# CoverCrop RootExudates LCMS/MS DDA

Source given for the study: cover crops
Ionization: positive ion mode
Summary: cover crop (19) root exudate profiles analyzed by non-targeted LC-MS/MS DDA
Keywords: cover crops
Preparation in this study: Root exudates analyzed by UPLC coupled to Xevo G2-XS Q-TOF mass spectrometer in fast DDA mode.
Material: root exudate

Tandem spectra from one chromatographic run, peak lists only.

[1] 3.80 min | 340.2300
> 100.114=81
> 114.092=16
> 114.096=17
> 117.140=12
> 126.089=6
> 126.098=10
> 136.082=5
> 195.186=7
> 196.174=47
> 197.173=5
> 209.158=9
> 209.169=18
> 210.150=13
> 213.197=100
> 214.189=5
> 214.199=9
> 214.209=12
> 226.193=40
> 322.247=83
> 323.181=5
> 323.249=11
> 323.262=6

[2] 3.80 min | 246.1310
> 68.054=2
> 69.045=6
> 107.075=3
> 108.044=2
> 119.055=4
> 119.061=16
> 134.068=3
> 136.923=3
> 137.072=4
> 147.045=3
> 147.057=14
> 148.064=4
> 148.074=4
> 148.083=3
> 149.066=3
> 164.082=100
> 164.107=18
> 164.118=6
> 165.074=2
> 165.103=72
> 201.127=2
> 204.077=2

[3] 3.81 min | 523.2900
> 104.108=39
> 184.075=11
> 206.108=5
> 240.161=4
> 258.115=5
> 270.141=4
> 280.103=5
> 289.126=5
> 311.232=9
> 340.247=21
> 341.265=8
> 373.152=5
> 382.159=8
> 382.179=7
> 387.203=5
> 387.247=8
> 449.176=6
> 464.241=100
> 465.254=19
> 487.277=5
> 505.333=8
> 506.226=7

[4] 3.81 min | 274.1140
> 77.044=6
> 94.071=7
> 103.054=9
> 107.050=48
> 107.060=14
> 121.065=41
> 121.071=13
> 132.092=7
> 136.081=8
> 147.046=9
> 151.069=8
> 151.074=10
> 151.081=7
> 172.076=7
> 175.040=100
> 175.052=14
> 175.090=6
> 192.094=6
> 192.107=9
> 230.122=6
> 242.170=6
> 256.165=5

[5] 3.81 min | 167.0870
> 69.046=13
> 77.034=4
> 79.051=12
> 79.060=13
> 80.055=4
> 81.076=4
> 84.960=100
> 109.061=4
> 115.058=5
> 121.083=5
> 122.057=7
> 123.090=4
> 126.048=7
> 127.060=8
> 139.053=12
> 140.052=4
> 141.051=8
> 141.067=7
> 152.066=11
> 165.062=4
> 165.071=18
> 167.084=15

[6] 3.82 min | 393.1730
> 56.056=52
> 91.041=57
> 147.041=35
> 150.089=50
> 220.120=35
> 225.096=100
> 226.104=35
> 232.199=93
> 233.047=36
> 238.176=76
> 248.142=55
> 250.090=56
> 259.122=37
> 271.110=39
> 293.186=36
> 305.087=34
> 335.198=42
> 344.170=42
> 349.089=39
> 353.145=63
> 375.176=62
> 375.228=51

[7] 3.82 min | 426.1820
> 84.080=100
> 85.026=11
> 97.035=10
> 122.073=13
> 124.076=13
> 144.100=45
> 144.112=57
> 153.087=11
> 187.063=10
> 237.101=23
> 241.098=10
> 244.157=10
> 245.161=25
> 254.096=10
> 288.140=34
> 288.153=31
> 352.247=11
> 375.156=10
> 385.097=10
> 408.181=12
> 408.197=16
> 426.186=24

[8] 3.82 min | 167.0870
> 65.040=8
> 67.055=11
> 69.045=35
> 79.052=16
> 81.069=11
> 81.077=16
> 84.959=100
> 84.965=47
> 108.058=7
> 115.043=10
> 115.058=25
> 127.053=34
> 127.061=15
> 139.053=34
> 139.063=14
> 141.053=17
> 141.069=6
> 152.062=41
> 152.071=9
> 165.058=7
> 165.067=21
> 167.084=38

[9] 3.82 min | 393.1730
> 107.072=40
> 112.108=29
> 126.056=32
> 126.064=26
> 151.122=47
> 154.058=27
> 218.127=28
> 225.102=24
> 229.096=26
> 232.180=32
> 235.160=32
> 239.138=100
> 259.115=34
> 282.112=40
> 300.149=46
> 316.153=25
> 319.160=36
> 352.140=34
> 376.089=32
> 376.132=35
> 376.154=58
> 377.228=24

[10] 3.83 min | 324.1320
> 55.058=6
> 97.085=8
> 107.047=8
> 107.052=21
> 112.114=6
> 123.055=6
> 129.075=6
> 157.062=6
> 198.093=8
> 199.097=8
> 199.105=9
> 218.128=6
> 225.097=5
> 263.114=9
> 281.117=65
> 282.126=6
> 306.128=11
> 306.149=100
> 306.163=40
> 306.216=7
> 307.152=8
> 307.207=8

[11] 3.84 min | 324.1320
> 83.087=13
> 95.058=19
> 107.053=20
> 112.112=29
> 116.055=11
> 116.072=12
> 159.078=12
> 195.106=12
> 195.115=16
> 199.099=26
> 200.100=15
> 242.078=12
> 248.003=11
> 254.098=12
> 264.104=15
> 281.117=100
> 282.120=11
> 306.148=86
> 306.169=20
> 306.210=57
> 307.147=26
> 307.164=31

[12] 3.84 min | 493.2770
> 108.048=20
> 126.054=27
> 126.059=10
> 145.049=12
> 146.063=11
> 149.027=16
> 164.138=12
> 207.065=20
> 253.121=13
> 259.151=13
> 275.106=9
> 278.155=11
> 293.071=11
> 337.165=14
> 351.427=11
> 379.268=100
> 380.271=11
> 409.182=10
> 435.228=14
> 461.274=11
> 477.194=10
> 488.194=9

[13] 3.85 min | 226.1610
> 81.073=48
> 83.085=44
> 98.095=31
> 99.107=50
> 100.994=58
> 117.040=40
> 126.109=37
> 128.067=29
> 139.049=31
> 141.079=37
> 143.122=53
> 144.126=38
> 145.018=100
> 145.027=33
> 153.071=42
> 161.059=31
> 161.068=51
> 172.082=40
> 183.078=39
> 184.064=49
> 184.092=28
> 189.038=52

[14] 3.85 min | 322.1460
> 83.090=8
> 85.066=10
> 95.084=8
> 110.096=6
> 112.113=100
> 113.127=12
> 119.052=8
> 156.099=6
> 161.069=6
> 187.105=6
> 200.065=6
> 216.103=6
> 218.086=6
> 223.109=7
> 266.138=6
> 279.092=6
> 282.055=12
> 304.168=9
> 305.107=6
> 305.136=8
> 305.152=8
> 305.172=8

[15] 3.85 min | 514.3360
> 83.086=5
> 83.092=5
> 100.112=100
> 100.119=21
> 101.116=9
> 133.085=12
> 133.092=8
> 173.140=9
> 208.120=5
> 213.137=8
> 227.091=5
> 244.151=5
> 247.141=5
> 272.149=4
> 286.123=5
> 301.097=5
> 306.160=7
> 307.119=6
> 346.157=5
> 372.243=5
> 496.322=5
> 497.245=5

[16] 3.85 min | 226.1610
> 95.026=13
> 96.088=12
> 98.097=23
> 99.099=22
> 100.993=47
> 116.040=11
> 117.040=21
> 126.091=16
> 127.127=15
> 127.138=13
> 144.117=12
> 144.130=18
> 145.018=100
> 153.071=12
> 159.037=15
> 161.062=31
> 161.070=23
> 166.085=18
> 184.087=11
> 189.046=44
> 196.116=12
> 209.173=20

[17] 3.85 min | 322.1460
> 79.055=6
> 84.045=6
> 84.087=10
> 112.111=100
> 112.120=50
> 126.100=7
> 127.080=7
> 144.111=7
> 153.066=14
> 200.068=6
> 205.104=13
> 212.147=8
> 222.092=8
> 222.136=8
> 240.132=9
> 241.143=9
> 249.167=8
> 258.188=7
> 291.144=7
> 304.173=27
> 305.134=8
> 305.234=8

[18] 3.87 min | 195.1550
> 79.050=6
> 79.057=10
> 79.061=20
> 82.068=7
> 91.056=8
> 96.083=100
> 97.084=21
> 113.105=57
> 113.113=98
> 113.962=7
> 114.107=4
> 124.047=4
> 131.045=6
> 151.052=7
> 152.058=13
> 152.065=50
> 153.063=8
> 165.073=47
> 167.082=10
> 167.093=15
> 177.997=5
> 181.068=11

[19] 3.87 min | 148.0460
> 74.018=4
> 77.039=5
> 79.041=6
> 91.058=5
> 93.072=7
> 102.039=4
> 103.054=11
> 104.049=15
> 105.057=14
> 105.066=10
> 106.039=8
> 106.051=5
> 119.072=6
> 120.079=6
> 121.082=5
> 128.049=4
> 130.029=3
> 132.042=6
> 133.049=100
> 133.057=56
> 134.046=6
> 134.058=12

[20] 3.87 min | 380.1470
> 82.071=11
> 84.046=12
> 96.046=19
> 108.080=12
> 112.116=24
> 114.052=11
> 114.059=13
> 121.043=12
> 132.070=32
> 133.090=13
> 142.088=11
> 149.025=100
> 196.135=28
> 214.152=21
> 229.098=16
> 269.043=10
> 280.129=12
> 287.140=11
> 346.143=13
> 362.159=54
> 363.164=22
> 363.186=11

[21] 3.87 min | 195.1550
> 69.075=8
> 72.942=5
> 79.057=5
> 82.070=4
> 83.083=8
> 92.969=4
> 96.081=100
> 97.092=7
> 105.077=6
> 110.055=5
> 113.109=58
> 117.037=4
> 136.046=8
> 150.064=4
> 152.057=16
> 152.067=11
> 165.070=11
> 165.079=6
> 166.075=12
> 167.084=9
> 168.092=4
> 177.067=9

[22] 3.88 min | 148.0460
> 77.041=24
> 91.047=6
> 91.054=9
> 91.063=10
> 94.041=6
> 94.064=9
> 103.059=9
> 104.052=22
> 104.057=17
> 104.993=8
> 105.035=8
> 105.058=13
> 106.072=7
> 107.081=6
> 118.073=7
> 120.082=6
> 121.075=15
> 130.066=7
> 133.051=100
> 133.082=6
> 134.037=9
> 134.052=17

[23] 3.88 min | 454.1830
> 84.081=100
> 105.037=11
> 112.116=24
> 114.095=12
> 124.082=9
> 144.100=60
> 144.107=36
> 144.116=11
> 149.059=8
> 151.120=10
> 202.098=9
> 258.151=13
> 258.166=10
> 270.133=35
> 271.144=10
> 274.203=8
> 288.140=27
> 288.152=36
> 289.141=8
> 297.084=9
> 305.140=9
> 372.176=8

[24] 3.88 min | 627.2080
> 135.073=48
> 144.103=100
> 208.098=46
> 244.154=70
> 244.164=48
> 277.129=68
> 279.136=73
> 284.085=48
> 318.147=89
> 329.166=71
> 337.110=64
> 361.145=61
> 392.144=48
> 406.220=84
> 438.730=48
> 457.887=71
> 556.327=52
> 576.749=48
> 577.233=50
> 597.198=50
> 612.129=48
> 624.938=79

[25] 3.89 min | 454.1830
> 84.082=89
> 112.113=6
> 127.041=8
> 128.072=5
> 142.087=4
> 144.103=100
> 167.069=4
> 174.094=4
> 184.075=6
> 219.135=6
> 226.092=4
> 250.142=5
> 270.134=11
> 288.144=37
> 306.160=5
> 316.169=7
> 334.180=8
> 336.243=8
> 344.244=5
> 373.163=5
> 413.112=7
> 436.181=5

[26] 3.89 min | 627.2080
> 188.105=84
> 189.118=61
> 192.102=77
> 352.140=67
> 369.253=47
> 377.223=59
> 406.187=55
> 414.159=50
> 420.180=59
> 503.215=61
> 530.706=59
> 537.217=61
> 555.280=61
> 565.068=44
> 565.354=47
> 577.347=79
> 583.306=47
> 598.413=86
> 607.324=71
> 609.236=66
> 610.102=100
> 618.305=55

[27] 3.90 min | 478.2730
> 84.082=17
> 108.088=9
> 122.027=14
> 144.102=57
> 145.071=10
> 219.121=11
> 271.141=8
> 288.145=44
> 288.156=14
> 311.168=17
> 312.122=17
> 315.083=20
> 316.095=100
> 316.117=20
> 317.097=14
> 320.987=12
> 341.193=9
> 449.306=10
> 460.231=9
> 460.247=17
> 461.206=11
> 461.241=15

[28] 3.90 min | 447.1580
> 56.052=9
> 120.081=11
> 156.107=11
> 176.048=9
> 179.033=10
> 184.134=10
> 193.069=12
> 211.081=17
> 218.061=18
> 258.062=12
> 269.080=11
> 285.080=100
> 286.087=14
> 320.068=10
> 343.104=9
> 381.204=11
> 385.190=14
> 386.128=9
> 387.243=14
> 388.959=15
> 430.203=12
> 430.223=12

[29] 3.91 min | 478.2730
> 84.078=22
> 84.085=22
> 108.087=18
> 109.091=22
> 126.094=28
> 140.034=19
> 144.103=72
> 190.124=19
> 225.156=16
> 288.137=28
> 288.148=31
> 289.076=16
> 290.125=18
> 299.048=20
> 306.155=17
> 315.086=31
> 316.091=100
> 317.089=19
> 383.198=21
> 417.147=17
> 434.194=16
> 460.252=20

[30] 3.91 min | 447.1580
> 84.075=13
> 112.112=16
> 167.155=15
> 193.057=13
> 215.060=19
> 265.157=12
> 270.055=12
> 283.093=16
> 285.075=100
> 285.120=13
> 285.134=11
> 286.077=25
> 317.112=15
> 330.656=11
> 332.161=11
> 387.148=23
> 394.225=21
> 411.202=11
> 412.195=11
> 420.154=12
> 429.262=14
> 445.650=15

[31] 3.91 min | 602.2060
> 288.146=8
> 315.086=100
> 316.086=6
> 316.103=5

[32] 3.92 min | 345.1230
> 79.061=35
> 86.104=35
> 108.024=43
> 115.054=37
> 134.008=45
> 161.102=37
> 164.043=61
> 174.127=41
> 177.058=38
> 184.093=39
> 196.118=42
> 200.165=67
> 201.106=62
> 217.105=44
> 239.099=35
> 253.100=37
> 253.141=43
> 263.147=45
> 264.129=100
> 265.190=39
> 327.155=40
> 328.221=37

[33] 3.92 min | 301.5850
> 84.082=57
> 90.059=11
> 91.065=22
> 98.098=13
> 107.048=12
> 118.954=13
> 123.100=12
> 134.059=12
> 142.056=16
> 158.060=14
> 201.060=16
> 205.128=17
> 206.163=13
> 213.094=22
> 219.072=20
> 219.083=21
> 221.129=27
> 239.070=18
> 239.108=42
> 257.039=13
> 274.054=12
> 300.065=100

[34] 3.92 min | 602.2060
> 288.144=5
> 315.086=100
> 316.091=10

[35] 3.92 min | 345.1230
> 119.086=49
> 134.080=37
> 146.061=52
> 156.081=30
> 161.102=49
> 162.087=34
> 170.032=33
> 188.114=46
> 192.048=100
> 218.113=61
> 225.093=30
> 238.118=33
> 240.132=53
> 243.127=51
> 245.118=69
> 256.242=73
> 260.067=36
> 269.895=36
> 273.164=55
> 285.237=34
> 300.119=73
> 329.194=50

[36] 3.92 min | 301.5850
> 84.087=62
> 107.046=16
> 123.069=17
> 131.063=20
> 133.061=18
> 147.119=21
> 149.097=21
> 155.081=18
> 167.089=23
> 169.107=17
> 179.078=29
> 183.131=17
> 185.108=28
> 190.954=16
> 203.086=16
> 210.062=17
> 213.093=18
> 219.119=25
> 257.051=18
> 261.162=23
> 286.051=19
> 300.064=100

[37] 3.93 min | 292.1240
> 83.089=3
> 84.081=100
> 103.053=11
> 109.070=5
> 114.086=8
> 114.091=8
> 120.090=3
> 121.097=3
> 131.047=11
> 131.054=5
> 139.093=3
> 141.116=6
> 144.099=15
> 144.110=11
> 145.103=3
> 174.092=4
> 177.103=9
> 186.089=4
> 192.116=3
> 209.178=5
> 246.161=3
> 266.112=3

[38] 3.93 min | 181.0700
> 77.040=5
> 90.047=4
> 98.964=4
> 115.052=4
> 115.060=5
> 127.060=4
> 139.048=3
> 141.069=11
> 141.078=3
> 142.079=4
> 152.063=25
> 153.068=6
> 153.082=5
> 163.059=3
> 164.105=3
> 165.070=100
> 166.078=47
> 167.080=5
> 178.084=7
> 179.079=4
> 179.093=4
> 181.068=10

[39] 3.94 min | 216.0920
> 55.054=10
> 57.937=8
> 70.035=14
> 84.086=10
> 91.056=9
> 98.022=59
> 98.028=100
> 107.051=8
> 115.053=14
> 116.035=13
> 123.039=10
> 133.096=15
> 142.068=9
> 143.088=9
> 152.109=11
> 158.072=9
> 160.114=19
> 170.058=21
> 173.083=11
> 174.129=9
> 174.142=28
> 175.036=9

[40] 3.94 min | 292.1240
> 56.052=5
> 79.057=5
> 84.080=100
> 84.086=21
> 93.072=6
> 100.097=7
> 103.051=12
> 103.057=8
> 107.053=10
> 120.100=5
> 121.069=6
> 131.052=6
> 136.080=7
> 144.101=32
> 144.110=15
> 148.068=5
> 166.131=6
> 193.056=6
> 227.187=6
> 239.182=9
> 246.178=5
> 259.190=5

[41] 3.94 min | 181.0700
> 77.045=2
> 100.023=3
> 108.068=3
> 115.059=9
> 120.084=2
> 135.106=3
> 138.012=2
> 141.075=8
> 151.062=2
> 152.062=5
> 153.066=5
> 153.075=17
> 163.095=2
> 165.070=100
> 165.113=3
> 166.079=43
> 167.072=4
> 167.081=9
> 176.060=5
> 178.084=6
> 179.083=5
> 179.096=2

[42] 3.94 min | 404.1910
> 81.039=15
> 84.079=64
> 84.086=36
> 124.076=19
> 142.086=22
> 144.102=100
> 149.029=21
> 179.127=15
> 192.066=20
> 219.113=21
> 245.099=16
> 250.084=17
> 270.139=16
> 271.135=21
> 275.109=31
> 288.151=77
> 298.159=17
> 347.166=20
> 361.158=23
> 386.227=18
> 387.267=19
> 388.226=18

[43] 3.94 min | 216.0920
> 82.027=8
> 83.083=9
> 83.091=13
> 98.023=100
> 98.030=30
> 99.026=7
> 100.113=7
> 101.029=7
> 103.050=7
> 115.057=8
> 116.031=14
> 116.044=18
> 144.080=12
> 144.090=6
> 154.065=5
> 154.073=9
> 157.073=7
> 170.062=23
> 181.073=5
> 198.057=14
> 198.117=6
> 199.066=5

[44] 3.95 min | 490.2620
> 89.060=54
> 103.036=46
> 103.044=64
> 126.053=46
> 130.101=38
> 133.082=86
> 135.098=49
> 144.111=56
> 208.135=100
> 209.138=54
> 224.066=51
> 249.119=43
> 269.136=57
> 292.164=39
> 312.066=50
> 322.213=40
> 375.200=52
> 377.213=42
> 380.088=43
> 409.150=61
> 437.225=36
> 438.135=42

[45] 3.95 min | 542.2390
> 84.080=51
> 105.072=26
> 112.113=25
> 112.120=19
> 144.100=16
> 233.093=16
> 254.072=16
> 270.133=100
> 270.145=42
> 271.140=23
> 306.165=22
> 308.175=30
> 313.165=18
> 348.168=22
> 380.243=34
> 404.236=25
> 410.223=27
> 420.187=57
> 438.198=17
> 438.216=17
> 439.226=21
> 524.418=24

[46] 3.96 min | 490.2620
> 77.066=31
> 92.068=26
> 103.040=100
> 109.109=29
> 112.119=28
> 126.059=48
> 130.088=30
> 133.084=95
> 149.029=29
> 160.065=27
> 262.158=31
> 266.199=33
> 283.224=29
> 295.171=40
> 306.075=26
> 311.104=28
> 442.218=56
> 446.252=35
> 472.239=34
> 473.304=40
> 474.177=84
> 476.691=38

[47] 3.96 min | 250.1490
> 106.072=11
> 121.090=89
> 122.092=23
> 122.106=9
> 123.091=14
> 134.102=13
> 135.086=15
> 135.095=55
> 135.107=21
> 136.096=13
> 145.076=12
> 148.104=20
> 149.106=19
> 151.084=21
> 151.092=15
> 167.119=13
> 191.132=10
> 204.172=13
> 206.202=9
> 232.180=17
> 233.161=100
> 233.173=68

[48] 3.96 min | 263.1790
> 80.058=5
> 81.072=5
> 83.061=100
> 83.071=17
> 92.053=6
> 140.063=5
> 144.090=4
> 152.119=4
> 162.089=5
> 164.100=4
> 164.108=8
> 164.127=6
> 165.139=74
> 166.089=5
> 172.041=4
> 181.099=23
> 181.132=97
> 182.135=4
> 182.151=5
> 189.093=9
> 228.146=9
> 246.187=4

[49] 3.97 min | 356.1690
> 100.109=23
> 107.050=26
> 112.114=100
> 137.058=58
> 137.065=30
> 149.031=24
> 159.115=26
> 172.138=21
> 182.151=20
> 227.148=24
> 245.038=22
> 245.085=35
> 251.100=27
> 258.113=45
> 273.029=20
> 277.080=24
> 296.167=55
> 303.132=23
> 327.188=26
> 338.216=30
> 339.142=24
> 339.196=51

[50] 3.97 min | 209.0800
> 79.060=4
> 84.957=6
> 104.045=6
> 104.052=12
> 106.065=100
> 107.077=7
> 108.087=14
> 111.022=6
> 117.052=5
> 122.060=8
> 122.953=7
> 123.083=10
> 128.037=17
> 137.094=5
> 148.045=5
> 149.109=6
> 152.064=10
> 163.034=5
> 165.077=6
> 181.094=5
> 182.104=4
> 194.102=9

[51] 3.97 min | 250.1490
> 107.051=13
> 121.084=14
> 121.089=28
> 121.097=21
> 122.095=23
> 123.089=9
> 131.091=9
> 135.095=53
> 135.109=11
> 145.072=11
> 148.105=9
> 149.103=41
> 150.092=12
> 151.092=19
> 168.117=12
> 168.140=20
> 169.098=14
> 204.173=14
> 205.167=9
> 232.165=20
> 232.177=10
> 233.164=100

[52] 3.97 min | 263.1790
> 79.055=4
> 83.060=100
> 120.078=5
> 121.090=4
> 136.121=5
> 137.057=4
> 149.023=5
> 149.086=4
> 163.089=3
> 164.109=10
> 165.137=55
> 166.146=5
> 180.103=3
> 181.095=4
> 181.103=4
> 181.112=4
> 181.135=79
> 182.074=4
> 182.137=6
> 182.146=4
> 189.136=4
> 263.181=6

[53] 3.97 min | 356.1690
> 77.063=54
> 112.113=94
> 126.069=49
> 127.082=76
> 127.095=50
> 137.063=74
> 149.029=64
> 167.103=47
> 171.104=92
> 175.074=56
> 182.023=45
> 193.133=45
> 209.114=46
> 213.205=46
> 214.208=46
> 215.048=50
> 254.115=75
> 258.071=53
> 279.102=67
> 281.177=100
> 311.128=64
> 321.131=85

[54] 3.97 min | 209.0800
> 79.060=8
> 80.055=11
> 82.021=8
> 84.957=11
> 84.962=10
> 86.958=9
> 86.969=14
> 93.076=15
> 106.062=66
> 106.068=100
> 107.978=11
> 122.051=10
> 124.048=8
> 126.123=8
> 127.053=8
> 127.061=12
> 128.031=11
> 128.037=8
> 128.053=10
> 180.081=11
> 182.089=13
> 194.100=10

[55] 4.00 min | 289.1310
> 91.056=49
> 96.051=44
> 105.073=55
> 121.081=43
> 126.042=41
> 134.044=49
> 134.065=45
> 144.078=39
> 146.074=39
> 157.987=100
> 160.990=62
> 163.076=60
> 186.091=61
> 190.087=41
> 190.125=61
> 191.076=79
> 191.125=49
> 207.092=43
> 208.092=41
> 208.106=43
> 221.037=58
> 229.075=69

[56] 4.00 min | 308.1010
> 96.044=100
> 96.050=49
> 115.078=8
> 119.051=16
> 136.078=6
> 151.101=6
> 153.075=7
> 165.108=9
> 169.095=6
> 170.078=6
> 173.103=11
> 179.177=8
> 185.136=12
> 186.101=7
> 213.092=64
> 214.096=6
> 227.144=12
> 247.829=7
> 279.173=8
> 290.179=13
> 291.197=8
> 291.214=26

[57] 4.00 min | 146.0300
> 65.037=4
> 90.050=12
> 91.054=38
> 91.060=8
> 114.891=3
> 115.058=3
> 116.047=5
> 117.057=100
> 118.066=59
> 144.085=2

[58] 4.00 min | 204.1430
> 105.079=6
> 106.073=6
> 107.072=20
> 107.080=5
> 115.028=4
> 115.061=4
> 117.041=3
> 121.053=4
> 122.071=5
> 122.099=100
> 123.084=4
> 123.091=20
> 123.099=17
> 127.062=3
> 129.066=4
> 144.064=4
> 149.114=4
> 161.122=6
> 162.099=6
> 164.055=7
> 164.063=8
> 189.079=3

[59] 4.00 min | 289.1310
> 77.033=34
> 81.070=43
> 83.087=77
> 91.055=36
> 105.033=69
> 123.084=37
> 160.089=35
> 160.994=43
> 168.057=35
> 182.159=59
> 189.039=40
> 189.063=72
> 189.115=40
> 190.086=36
> 191.035=100
> 191.132=35
> 208.094=45
> 210.155=89
> 214.081=75
> 219.066=45
> 229.096=48
> 271.182=38

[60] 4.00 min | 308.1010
> 96.045=100
> 96.052=23
> 112.110=7
> 119.051=13
> 124.083=6
> 127.034=6
> 129.073=10
> 162.092=6
> 167.088=14
> 182.149=6
> 185.098=15
> 195.084=7
> 197.102=8
> 213.090=51
> 213.102=12
> 214.088=12
> 226.151=7
> 248.181=8
> 264.151=15
> 280.147=6
> 290.051=8
> 290.244=7

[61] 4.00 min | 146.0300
> 51.024=2
> 65.041=3
> 89.036=3
> 89.041=6
> 90.053=2
> 91.055=43
> 92.052=4
> 116.051=2
> 117.057=100
> 117.064=23
> 118.066=45
> 118.075=8
> 119.085=4
> 128.062=2
> 129.054=2
> 131.075=2
> 132.057=2

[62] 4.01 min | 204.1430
> 77.040=5
> 81.044=4
> 103.052=4
> 106.067=6
> 107.070=14
> 107.087=3
> 121.091=3
> 122.096=100
> 122.104=23
> 123.090=26
> 123.096=10
> 129.069=3
> 130.077=7
> 131.084=2
> 133.094=3
> 133.101=3
> 135.089=5
> 147.079=3
> 149.104=3
> 159.047=4
> 159.072=3
> 159.123=3

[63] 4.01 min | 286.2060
> 83.097=11
> 84.082=15
> 107.054=22
> 112.108=35
> 112.113=100
> 113.116=32
> 119.050=41
> 123.121=11
> 128.112=14
> 133.110=15
> 137.064=11
> 139.112=58
> 140.122=10
> 147.045=69
> 147.059=28
> 158.059=10
> 168.069=17
> 204.076=11
> 205.098=17
> 242.096=10
> 268.232=35
> 269.229=10
